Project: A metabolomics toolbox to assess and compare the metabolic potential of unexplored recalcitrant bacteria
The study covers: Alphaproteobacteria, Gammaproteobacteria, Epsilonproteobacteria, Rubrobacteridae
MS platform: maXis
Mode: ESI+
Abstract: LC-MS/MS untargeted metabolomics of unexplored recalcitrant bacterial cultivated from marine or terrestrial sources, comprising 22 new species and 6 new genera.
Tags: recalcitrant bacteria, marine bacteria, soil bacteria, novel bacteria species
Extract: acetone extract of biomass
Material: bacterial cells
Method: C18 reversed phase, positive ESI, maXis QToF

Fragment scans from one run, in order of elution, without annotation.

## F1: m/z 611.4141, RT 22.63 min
580.3868:5 609.4100:4 611.4125:100

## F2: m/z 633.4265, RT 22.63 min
90.9768:5 226.9519:16 227.9554:1 294.9396:1 362.9266:4 602.4009:3 633.4263:100

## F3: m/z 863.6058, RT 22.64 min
226.9522:3 863.6058:100

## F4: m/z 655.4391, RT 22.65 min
624.4129:1 655.4390:100

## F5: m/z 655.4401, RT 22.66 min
654.4317:7 654.9335:5 655.4388:100

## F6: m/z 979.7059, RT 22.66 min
977.6901:7 979.7058:100

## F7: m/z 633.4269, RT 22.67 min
90.9770:2 226.9516:8 362.9275:2 602.4005:3 633.4264:100

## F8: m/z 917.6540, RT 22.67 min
917.6535:100

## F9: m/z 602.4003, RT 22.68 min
265.9629:3 599.9178:2 602.4000:100

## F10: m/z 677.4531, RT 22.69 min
676.4434:6 676.9454:5 677.4520:100

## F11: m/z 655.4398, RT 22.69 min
309.2805:1 624.4141:2 655.4395:100

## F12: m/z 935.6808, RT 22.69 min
933.6523:19 935.6788:100

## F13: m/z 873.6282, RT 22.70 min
873.6271:100

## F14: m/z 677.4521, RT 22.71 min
309.2800:1 677.4530:100

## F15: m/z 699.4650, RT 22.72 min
633.4263:1 664.4427:2 699.4649:100

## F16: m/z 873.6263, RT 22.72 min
873.6271:100

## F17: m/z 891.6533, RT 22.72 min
889.6341:6 891.6534:100

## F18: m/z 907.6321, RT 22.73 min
907.6330:100

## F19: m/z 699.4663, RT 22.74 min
90.9766:2 226.9516:4 309.2795:2 362.9281:1 632.4199:2 668.4424:1 699.4656:100

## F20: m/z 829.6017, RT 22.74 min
829.6008:100

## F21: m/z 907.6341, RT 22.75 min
90.9773:5 226.9506:5 362.9289:3 430.9166:4 907.6355:100

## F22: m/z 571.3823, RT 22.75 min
571.3829:100

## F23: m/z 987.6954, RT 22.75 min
987.6952:100

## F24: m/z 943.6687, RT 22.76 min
90.9765:1 226.9518:1 265.9620:1 362.9282:2 943.6693:100

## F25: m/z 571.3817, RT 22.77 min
571.3820:100

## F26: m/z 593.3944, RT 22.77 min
593.3946:100

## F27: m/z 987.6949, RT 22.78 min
90.9774:3 987.6958:100

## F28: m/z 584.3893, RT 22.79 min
226.9511:1 242.9250:1 584.3881:100

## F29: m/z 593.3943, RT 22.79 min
562.3760:2 562.8779:1 593.3946:100

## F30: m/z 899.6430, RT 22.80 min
90.9771:1 899.6422:100

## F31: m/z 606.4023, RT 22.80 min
90.9766:1 129.9864:1 226.9514:2 265.9630:5 540.3642:2 571.3768:1 606.4022:100

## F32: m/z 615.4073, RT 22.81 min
199.1689:1 584.3889:6 584.8912:2 615.4080:100

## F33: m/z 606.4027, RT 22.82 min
85.9977:1 90.9765:1 129.9883:1 226.9515:4 227.2016:1 265.9628:4 540.3629:1 606.4028:100

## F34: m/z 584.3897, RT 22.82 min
242.9253:1 584.3890:100

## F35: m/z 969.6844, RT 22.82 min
967.6339:1 969.6843:100

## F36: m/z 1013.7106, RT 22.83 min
226.9518:2 1013.7091:100

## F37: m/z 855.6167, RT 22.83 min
226.9520:2 855.6163:100

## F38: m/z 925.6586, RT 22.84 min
90.9765:1 226.9516:1 925.6580:100

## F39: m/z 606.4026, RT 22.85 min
90.9766:1 129.9881:1 226.9515:3 227.1998:1 265.9622:4 606.4028:100

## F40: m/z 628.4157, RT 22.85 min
227.2013:1 562.8771:1 628.4157:100
